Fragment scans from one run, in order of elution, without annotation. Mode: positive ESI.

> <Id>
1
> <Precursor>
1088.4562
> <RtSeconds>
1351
[1088.4590,100] [811.3286,10]
[725.3026,14] [643.2536,9]
[639.2676,20] [553.2222,17]
[539.2003,10] [467.1867,14]
[453.1703,10] [367.1354,12]

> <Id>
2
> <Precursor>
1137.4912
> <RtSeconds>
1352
[775.3373,49] [690.3025,31]
[689.3011,76] [621.2744,39]
[603.2607,100] [535.2341,35]
[517.2250,95] [431.1913,82]
[345.1540,67] [155.0703,74]

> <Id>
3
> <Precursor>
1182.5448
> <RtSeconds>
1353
[1182.5509,100] [1179.4554,9]
[1178.4536,24] [1177.4639,22]
[579.2039,4] [561.1887,4]
[475.1518,4] [345.1607,7]
[327.1469,6] [155.0709,12]

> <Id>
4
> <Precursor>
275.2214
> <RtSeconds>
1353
[273.1949,31] [260.1880,4]
[259.1881,25] [258.1842,100]
[117.0537,8] [104.0416,6]

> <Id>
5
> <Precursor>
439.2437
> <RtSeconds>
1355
[437.3057,15] [421.2280,12]
[365.2169,11] [327.0847,21]
[321.1731,15] [320.1573,26]
[286.2302,18] [285.2389,100]
[155.0087,9] [98.9787,32]

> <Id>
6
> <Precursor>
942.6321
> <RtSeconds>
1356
[926.6513,33] [658.3705,41]
[631.3986,33] [499.2257,37]
[490.2370,100] [479.2596,50]
[405.1966,34] [327.2757,37]
[285.2370,54] [107.0196,37]

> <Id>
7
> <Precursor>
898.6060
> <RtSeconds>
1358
[883.5845,81] [882.5541,100]
[732.5192,56] [614.1898,59]
[557.4295,59] [479.2328,69]
[444.1271,55] [285.2432,75]
[133.0792,58] [105.0553,58]

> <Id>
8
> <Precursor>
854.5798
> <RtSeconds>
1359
[854.5774,100] [840.5726,30]
[839.5609,56] [838.5591,81]
[600.4120,36] [599.4209,29]
[512.3870,36] [501.2265,27]
[479.2153,44] [353.1923,28]

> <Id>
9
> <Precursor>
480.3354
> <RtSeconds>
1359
[461.2425,56] [415.2449,68]
[387.1830,77] [371.2185,84]
[327.2080,46] [289.2184,36]
[285.2377,100] [284.1805,36]
[283.1818,58] [133.0811,32]

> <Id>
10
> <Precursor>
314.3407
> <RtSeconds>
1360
[314.3396,15] [297.3339,35]
[296.3288,100] [98.9799,5]

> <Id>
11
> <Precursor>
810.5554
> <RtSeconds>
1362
[795.5280,8] [794.5229,32]
[793.5623,14] [556.4196,8]
[555.4088,10] [525.3114,10]
[311.1965,7] [309.1916,10]
[291.2456,100] [289.2319,18]

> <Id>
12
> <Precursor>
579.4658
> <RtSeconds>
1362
[292.2475,16] [291.2437,100]
[290.2339,6] [289.2285,42]

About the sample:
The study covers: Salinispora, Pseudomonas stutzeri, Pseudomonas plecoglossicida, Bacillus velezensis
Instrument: micrOTOF-Q II
Preparation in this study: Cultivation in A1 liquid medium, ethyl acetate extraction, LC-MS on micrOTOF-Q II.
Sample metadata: extract: ethyl acetate; material: culture extract; medium: A1 liquid medium
Project: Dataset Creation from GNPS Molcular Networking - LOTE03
